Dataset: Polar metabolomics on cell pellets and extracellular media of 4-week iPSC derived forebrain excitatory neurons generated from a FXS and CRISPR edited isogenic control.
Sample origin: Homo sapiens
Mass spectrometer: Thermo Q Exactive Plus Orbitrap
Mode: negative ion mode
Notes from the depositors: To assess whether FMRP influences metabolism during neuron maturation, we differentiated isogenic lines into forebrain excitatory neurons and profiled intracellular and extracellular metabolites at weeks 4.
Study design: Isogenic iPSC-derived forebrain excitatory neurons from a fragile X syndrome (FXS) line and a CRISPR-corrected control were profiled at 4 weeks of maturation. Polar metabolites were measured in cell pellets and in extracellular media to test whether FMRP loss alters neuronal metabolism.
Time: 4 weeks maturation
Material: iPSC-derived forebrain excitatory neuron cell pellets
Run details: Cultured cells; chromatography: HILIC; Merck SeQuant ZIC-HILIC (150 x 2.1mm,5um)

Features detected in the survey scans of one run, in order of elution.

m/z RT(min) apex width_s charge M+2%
135.019 6.17 4.6e5 6 - -
182.047 6.17 4.6e5 12 - -
199.073 6.17 4.5e5 9 - -
177.041 6.17 4.4e5 6 - -
226.073 6.17 4.4e5 3 - -
203.057 6.17 4.3e5 7 - -
162.078 6.17 4.3e5 12 - -
137.046 6.17 4.2e5 6 - -
110.024 6.17 4.2e5 12 - -
151.062 6.17 4.2e5 12 - -
176.046 6.17 4.2e5 12 - -
239.105 6.17 4.1e5 3 - -
176.057 6.17 4.0e5 6 - -
172.051 6.17 4.0e5 12 - -
104.024 6.17 4.0e5 6 - -
176.082 6.17 4.0e5 12 - -
242.105 6.17 4.0e5 3 - -
144.019 6.17 4.0e5 7 - -
229.084 6.17 3.9e5 3 - -
76.003 6.17 3.8e5 6 - -
127.050 6.17 3.8e5 12 - -
188.094 6.17 3.8e5 10 - -
170.046 6.17 3.8e5 10 - -
227.105 6.17 3.7e5 3 - -
217.073 6.17 3.7e5 12 - -
215.093 6.17 3.6e5 12 - -
117.045 6.17 3.6e5 6 - -
149.035 6.17 3.6e5 6 - -
115.029 6.17 3.5e5 12 - -
240.089 6.17 3.5e5 3 - -
232.084 6.17 3.5e5 3 - -
223.074 6.17 3.5e5 3 - -
230.068 6.17 3.4e5 3 - -
180.077 6.17 3.4e5 6 - -
224.094 6.17 3.4e5 3 - -
251.105 6.17 3.4e5 3 - -
219.089 6.17 3.3e5 12 - -
190.062 6.17 3.3e5 12 - -
213.078 6.17 3.3e5 12 - -
212.058 6.17 3.2e5 10 - -
218.104 6.17 3.2e5 10 - -
162.030 6.17 3.2e5 12 - -
218.068 6.17 3.2e5 12 - -
246.100 6.17 3.1e5 3 - -
197.083 6.17 3.1e5 12 - -
123.030 6.17 3.0e5 6 - -
141.020 6.17 3.0e5 4 - -
252.100 6.17 2.9e5 3 - -
189.041 6.17 2.9e5 12 - -
244.084 6.17 2.9e5 3 - -
257.116 6.17 2.9e5 3 - -
201.089 6.17 2.9e5 10 - -
253.085 6.17 2.8e5 3 - -
76.987 6.17 2.8e5 4 - -
98.035 6.17 2.6e5 7 - -
215.068 6.17 2.6e5 9 - -
227.069 6.17 2.6e5 3 - -
267.101 6.17 2.5e5 3 - -
174.041 6.17 2.5e5 6 - -
271.095 6.17 2.5e5 4 - -
266.116 6.17 2.5e5 3 - -
181.051 6.17 2.5e5 7 - -
115.014 6.17 2.4e5 7 - -
220.084 6.17 2.4e5 3 - -
226.110 6.17 2.3e5 3 - -
269.116 6.17 2.3e5 3 - -
217.084 6.17 2.3e5 7 - -
214.110 6.17 2.3e5 9 - -
207.088 6.17 2.3e5 12 - -
97.003 6.17 2.3e5 4 - -
294.112 6.17 2.3e5 4 - -
124.014 6.17 2.2e5 4 - -
167.057 6.17 2.2e5 19 - -
231.100 6.17 2.2e5 3 - -
259.095 6.17 2.2e5 3 - -
222.078 6.17 2.2e5 3 - -
94.040 6.17 2.1e5 6 - -
153.030 6.17 2.1e5 12 - -
282.111 6.17 2.1e5 3 - -
149.082 6.17 2.1e5 9 - -
178.073 6.17 2.1e5 9 - -
168.041 6.17 2.1e5 4 - -
100.003 6.17 2.1e5 9 - -
249.090 6.17 2.1e5 3 - -
119.048 6.17 2.0e5 4 - -
215.057 6.17 2.0e5 12 - -
192.089 6.17 2.0e5 7 - -
268.096 6.17 2.0e5 3 - -
79.029 6.17 2.0e5 7 - -
149.071 6.17 2.0e5 12 - -
164.057 6.17 1.9e5 4 - -
226.085 6.17 1.9e5 4 - -
264.101 6.17 1.9e5 4 - -
141.066 6.17 1.9e5 12 - -
229.073 6.17 1.9e5 4 - -
194.057 6.17 1.9e5 9 - -
239.069 6.17 1.9e5 3 - -
141.030 6.17 1.9e5 6 - -
231.089 6.17 1.9e5 4 - -
258.100 6.17 1.9e5 3 - -
285.111 6.17 1.8e5 4 - -
137.071 6.17 1.8e5 17 - -
206.068 6.17 1.8e5 9 - -
296.127 6.17 1.8e5 4 - -
234.100 6.17 1.8e5 4 - -
250.085 6.17 1.8e5 4 - -
238.073 6.17 1.8e5 4 - -
240.100 6.17 1.8e5 4 - -
179.093 6.17 1.7e5 9 - -
256.084 6.17 1.7e5 4 - -
242.069 6.17 1.7e5 4 - -
221.068 6.17 1.7e5 4 - -
254.105 6.17 1.7e5 4 - -
238.085 6.17 1.6e5 3 - -
270.112 6.17 1.6e5 4 - -
253.121 6.17 1.6e5 4 - -
96.044 6.17 1.6e5 12 - -
280.096 6.17 1.6e5 4 - -
180.041 6.17 1.6e5 9 - -
257.080 6.17 1.6e5 4 - -
126.030 6.17 1.5e5 12 - -
270.100 6.17 1.5e5 4 - -
168.077 6.17 1.5e5 12 - -
281.116 6.17 1.5e5 4 - -
278.116 6.17 1.5e5 4 - -
272.116 6.17 1.5e5 4 - -
283.095 6.17 1.5e5 4 - -
182.056 6.17 1.5e5 10 - -
125.071 6.17 1.5e5 16 - -
245.079 6.17 1.4e5 4 - -
235.074 6.17 1.4e5 4 - -
265.085 6.17 1.4e5 4 - -
241.121 6.17 1.4e5 4 - -
284.127 6.17 1.3e5 4 - -
244.120 6.17 1.3e5 4 - -
166.054 6.20 9.6e5 19 - -
255.133 6.20 2.7e5 9 1 -
117.019 6.24 2.8e5 7 - -
116.066 6.27 2.6e5 9 - -
116.074 6.27 2.5e5 9 - -
253.117 6.27 1.6e5 9 - -
116.075 6.29 3.5e5 16 - -
152.995 6.29 2.5e5 23 - -
121.028 6.32 5.1e5 30 - -
117.068 6.32 1.8e5 21 - -
100.984 6.32 1.7e5 92 - -
115.058 6.34 8.5e5 6 - -
121.087 6.34 4.0e5 19 - -
116.066 6.39 3.5e5 7 - -
114.018 6.39 2.6e5 9 - -
114.050 6.39 2.5e5 6 - -
116.075 6.41 2.7e5 13 - -
288.022 6.41 2.4e5 21 - -
152.001 6.41 1.9e5 24 - -
297.153 6.41 1.7e5 69 1 -
116.059 6.41 1.6e5 6 - -
251.101 6.41 4.8e5 15 - -
260.013 6.43 1.8e5 16 - -
154.048 6.43 1.7e5 23 - -
221.155 6.43 1.6e5 51 - -
128.009 6.46 2.1e5 17 - -
219.098 6.46 1.8e5 28 - -
291.094 6.46 1.5e5 11 - -
117.019 6.48 4.6e5 7 - -
96.976 6.48 3.0e5 99 - -
221.104 6.48 2.4e5 20 - -
173.957 6.48 1.9e5 63 - -
187.097 6.48 1.9e5 14 - -
232.084 6.48 1.8e5 10 - -
140.071 6.48 1.4e5 86 - -
175.062 6.51 1.1e6 6 - -
108.019 6.51 1.1e6 6 - -
99.019 6.51 1.1e6 7 - -
186.078 6.51 1.1e6 6 - -
90.008 6.51 1.1e6 7 - -
95.024 6.51 1.0e6 7 - -
121.040 6.51 1.0e6 6 - -
147.067 6.51 1.0e6 6 - -
110.035 6.51 1.0e6 7 - -
93.008 6.51 1.0e6 7 - -
162.066 6.51 9.7e5 6 - -
189.078 6.51 9.3e5 6 - -
173.046 6.51 8.4e5 6 - -
149.046 6.51 8.2e5 6 - -
144.056 6.51 7.8e5 7 - -
187.062 6.51 7.7e5 6 - -
172.062 6.51 7.7e5 6 - -
111.055 6.51 7.3e5 11 - -
177.077 6.51 7.3e5 6 - -
202.073 6.51 7.1e5 6 - -
198.078 6.51 6.9e5 6 - -
160.051 6.51 6.9e5 6 - -
161.046 6.51 6.9e5 6 - -
111.019 6.51 6.7e5 7 - -
138.066 6.51 6.6e5 7 - -
146.071 6.51 6.5e5 7 - -
97.039 6.51 6.5e5 7 - -
146.035 6.51 6.2e5 6 - -
173.083 6.51 6.0e5 7 - -
108.056 6.51 6.0e5 7 - -
137.035 6.51 5.9e5 7 - -
164.046 6.51 5.8e5 6 - -
112.039 6.51 5.8e5 11 - -
119.024 6.51 5.6e5 6 - -
201.078 6.51 5.6e5 6 - -
216.089 6.51 5.6e5 6 - -
116.024 6.51 5.4e5 6 - -
96.055 6.51 5.3e5 7 - -
152.046 6.51 5.1e5 6 - -
213.089 6.51 5.1e5 6 - -
190.073 6.51 5.0e5 7 - -
214.073 6.51 5.0e5 6 - -
114.019 6.51 4.9e5 7 - -
174.067 6.51 4.9e5 6 - -
210.078 6.51 4.9e5 6 - -
135.030 6.51 4.8e5 4 - -
134.071 6.51 4.8e5 7 - -
184.062 6.51 4.7e5 6 - -
116.059 6.51 4.6e5 7 - -
166.061 6.51 4.6e5 6 - -
138.030 6.51 4.6e5 6 - -
150.030 6.51 4.5e5 6 - -
139.050 6.51 4.5e5 7 - -
123.019 6.51 4.4e5 6 - -
161.082 6.51 4.4e5 6 - -
183.067 6.51 4.4e5 6 - -
135.055 6.51 4.4e5 6 - -
158.046 6.51 4.2e5 6 - -
120.019 6.51 4.2e5 7 - -
178.062 6.51 4.0e5 4 - -
191.057 6.51 3.9e5 7 - -
228.089 6.51 3.9e5 7 - -
200.094 6.51 3.8e5 6 - -
98.035 6.51 3.8e5 6 - -
225.089 6.51 3.7e5 7 - -
212.094 6.51 3.7e5 6 - -
96.008 6.51 3.7e5 7 - -
137.046 6.51 3.6e5 6 - -
154.061 6.51 3.6e5 31 - -
147.030 6.51 3.5e5 33 - -
179.056 6.51 3.5e5 16 - -
200.057 6.51 3.4e5 6 - -
196.062 6.51 3.4e5 6 - -
135.067 6.51 3.3e5 9 - -
164.082 6.51 3.3e5 6 - -
165.077 6.51 3.2e5 6 - -
159.030 6.51 3.1e5 4 - -
151.050 6.51 3.1e5 7 - -
156.056 6.51 3.1e5 6 - -
191.093 6.51 3.1e5 6 - -
243.100 6.51 3.1e5 5 - -
119.060 6.51 3.1e5 6 - -
155.035 6.51 3.0e5 6 - -
174.078 6.51 3.0e5 6 - -
205.073 6.51 2.9e5 6 - -
193.072 6.51 2.9e5 10 - -
162.078 6.51 2.9e5 4 - -
151.062 6.51 2.9e5 6 - -
89.013 6.51 2.8e5 7 - -
127.050 6.51 2.8e5 7 - -
176.082 6.51 2.7e5 4 - -
143.035 6.51 2.6e5 6 - -
177.041 6.51 2.5e5 6 - -
135.019 6.51 2.5e5 6 - -
110.043 6.51 2.4e5 7 - -
241.084 6.51 2.4e5 7 - -
226.073 6.51 2.4e5 4 - -
180.077 6.51 2.4e5 6 - -
158.071 6.51 2.4e5 6 - -
176.057 6.51 2.3e5 6 - -
229.084 6.51 2.3e5 6 - -
255.100 6.51 2.3e5 10 - -
149.035 6.51 2.3e5 4 - -
118.004 6.51 2.3e5 6 - -
203.057 6.51 2.2e5 6 - -
158.035 6.51 2.2e5 6 - -
199.073 6.51 2.2e5 4 - -
218.104 6.51 2.1e5 4 - -
213.078 6.51 2.1e5 4 - -
242.105 6.51 2.1e5 10 - -
141.066 6.51 2.1e5 6 - -
79.029 6.51 2.1e5 7 - -
142.040 6.51 2.1e5 6 - -
239.105 6.51 2.1e5 10 - -
162.030 6.51 2.0e5 6 - -
188.094 6.51 2.0e5 6 - -
224.094 6.51 2.0e5 4 - -
215.093 6.51 2.0e5 7 - -
240.089 6.51 1.9e5 7 - -
230.068 6.51 1.9e5 6 - -
97.003 6.51 1.9e5 6 - -
144.019 6.51 1.9e5 4 - -
223.074 6.51 1.9e5 4 - -
227.104 6.51 1.8e5 6 - -
117.045 6.51 1.8e5 6 - -
93.045 6.51 1.8e5 7 - -
147.055 6.51 1.7e5 6 - -
219.088 6.51 1.7e5 4 - -
190.062 6.51 1.7e5 6 - -
126.030 6.51 1.6e5 4 - -
141.030 6.51 1.6e5 6 - -
174.041 6.51 1.6e5 4 - -
220.084 6.51 1.6e5 6 - -
181.051 6.51 1.6e5 4 - -
146.046 6.51 1.6e5 6 - -
267.100 6.51 1.6e5 7 - -
257.116 6.51 1.6e5 7 - -
126.019 6.51 1.6e5 7 - -
153.030 6.51 1.5e5 6 - -
264.101 6.51 1.5e5 3 - -
180.041 6.51 1.5e5 6 - -
153.066 6.51 1.5e5 6 - -
244.084 6.51 1.5e5 11 - -
256.084 6.51 1.4e5 4 - -
164.057 6.51 1.4e5 4 - -
269.116 6.51 1.4e5 11 - -
246.100 6.51 1.4e5 10 - -
115.029 6.51 1.4e5 6 - -
76.969 6.53 1.1e6 114 - -
237.124 6.53 7.6e5 43 1 -
154.946 6.53 6.3e5 63 - -
95.979 6.53 4.2e5 92 - -
114.094 6.53 3.2e5 18 - -
102.055 6.53 2.4e5 100 - -
174.954 6.53 1.4e5 56 - -
317.099 6.53 4.5e5 10 - -
220.101 6.55 9.5e5 73 - -
114.058 6.55 8.6e5 17 - -
114.050 6.55 7.3e5 7 - -
114.015 6.55 3.5e5 16 - -
265.148 6.55 2.0e5 56 1 -
169.097 6.58 4.5e5 34 - -
235.121 6.58 2.7e5 66 - -
93.033 6.60 5.8e5 61 - -
119.072 6.60 3.2e5 16 - -
200.023 6.60 2.3e5 18 - -
391.155 6.60 2.1e5 17 1 -
317.112 6.60 2.0e5 19 1 -
294.179 6.60 1.5e5 36 - -
162.078 6.60 1.4e5 6 - -
239.140 6.62 1.9e5 14 - -
83.013 6.62 1.6e5 97 - -
186.086 6.65 1.0e6 16 - -
114.051 6.65 8.9e5 13 - -
135.029 6.65 5.8e5 7 - -
202.048 6.67 9.9e5 20 - -
142.998 6.67 7.6e5 27 - -
389.143 6.67 2.7e5 11 1 -
354.084 6.67 1.8e5 14 1 -
105.018 6.67 1.7e5 26 - -
163.039 6.67 1.6e5 18 - -
399.097 6.67 1.6e5 13 1 -
190.035 6.67 1.6e5 56 - -
339.094 6.67 1.5e5 17 1 -
354.032 6.67 7.0e5 16 1 4
80.964 6.69 5.1e5 16 - -
405.105 6.69 3.0e5 16 1 -
242.041 6.69 2.2e5 24 - -
91.039 6.69 2.2e5 111 - -
265.045 6.69 1.9e5 16 1 -
175.072 6.69 1.5e5 16 - -
254.016 6.72 2.8e5 53 - -
135.044 6.74 5.4e5 109 - -
114.051 6.74 2.4e5 7 - -
220.084 6.74 1.4e5 11 - -
94.003 6.79 6.2e5 10 - -
216.099 6.79 2.8e5 31 - -
155.045 6.79 1.5e5 11 - -
269.116 6.79 1.4e5 6 - -
186.078 6.81 1.2e6 10 1 -
123.055 6.81 1.1e6 11 - -
150.066 6.81 1.1e6 11 - -
147.067 6.81 1.1e6 10 - -
124.051 6.81 1.1e6 11 - -
107.024 6.81 1.1e6 10 - -
121.040 6.81 9.6e5 11 - -
110.035 6.81 9.5e5 11 - -
162.066 6.81 9.5e5 10 - -
144.056 6.81 9.1e5 9 - -
189.078 6.81 9.0e5 10 1 -
187.062 6.81 8.6e5 7 - -
172.062 6.81 8.1e5 10 - -
112.039 6.81 8.0e5 23 - -
93.008 6.81 7.8e5 10 - -
198.078 6.81 7.8e5 9 - -
173.046 6.81 7.7e5 9 - -
202.073 6.81 7.4e5 9 - -
146.071 6.81 7.3e5 10 - -
146.035 6.81 7.1e5 10 - -
160.051 6.81 7.1e5 10 - -
177.077 6.81 6.9e5 10 - -
138.066 6.81 6.8e5 11 - -
216.089 6.81 6.7e5 7 - -
119.024 6.81 6.7e5 9 - -
149.046 6.81 6.5e5 10 - -
116.024 6.81 6.4e5 9 - -
210.078 6.81 6.1e5 9 - -
161.046 6.81 6.0e5 10 - -
184.062 6.81 6.0e5 9 - -
137.035 6.81 6.0e5 11 - -
